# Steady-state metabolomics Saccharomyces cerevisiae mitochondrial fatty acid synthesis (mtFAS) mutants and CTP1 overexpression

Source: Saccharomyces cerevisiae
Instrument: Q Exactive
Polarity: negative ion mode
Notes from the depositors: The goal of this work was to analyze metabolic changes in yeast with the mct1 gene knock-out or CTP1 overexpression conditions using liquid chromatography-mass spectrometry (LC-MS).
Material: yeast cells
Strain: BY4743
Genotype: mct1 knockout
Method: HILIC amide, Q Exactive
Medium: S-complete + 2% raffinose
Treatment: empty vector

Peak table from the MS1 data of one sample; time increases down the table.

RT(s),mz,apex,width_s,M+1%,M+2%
751,304.061,1.5e6,4,-,-
751,438.781,1.4e6,8,-,-
752,99.009,1.9e6,2,-,-
752,537.063,1.8e6,7,-,-
752,438.773,1.4e6,7,-,-
752,803.183,9.0e6,8,31,-
752,299.015,6.4e6,12,-,-
752,83.014,2.7e6,5,-,-
752,438.101,1.9e6,7,-,-
752,685.230,1.5e6,5,-,-
753,179.063,4.6e6,4,19,-
753,99.009,1.5e6,2,-,-
753,581.024,1.3e6,5,-,-
753,401.015,5.4e6,4,-,-
753,109.773,3.1e6,2,-,-
753,115.040,2.2e6,10,-,-
753,585.164,1.5e6,8,-,-
753,421.076,1.5e6,6,-,-
753,325.103,1.5e6,7,-,-
753,75.009,1.4e6,9,-,-
753,120.039,1.3e6,7,-,-
753,261.059,2.8e6,14,-,-
753,439.400,1.5e6,7,-,-
753,98.974,1.5e6,14,-,-
753,404.104,7.8e6,11,14,-
753,114.028,2.5e6,6,-,-
753,509.092,1.5e6,3,-,-
753,439.392,1.4e6,9,-,-
753,384.115,1.4e6,8,-,-
754,324.102,6.8e6,9,-,-
754,149.046,6.5e6,5,-,-
754,379.065,4.1e6,8,-,-
754,223.071,3.9e6,11,-,-
754,443.095,2.1e6,6,-,-
754,203.056,1.8e6,9,-,-
754,543.154,2.5e6,7,-,-
754,252.081,1.9e6,2,-,-
754,224.957,1.5e6,15,-,-
754,247.043,1.4e6,11,-,-
754,153.017,4.3e6,14,-,-
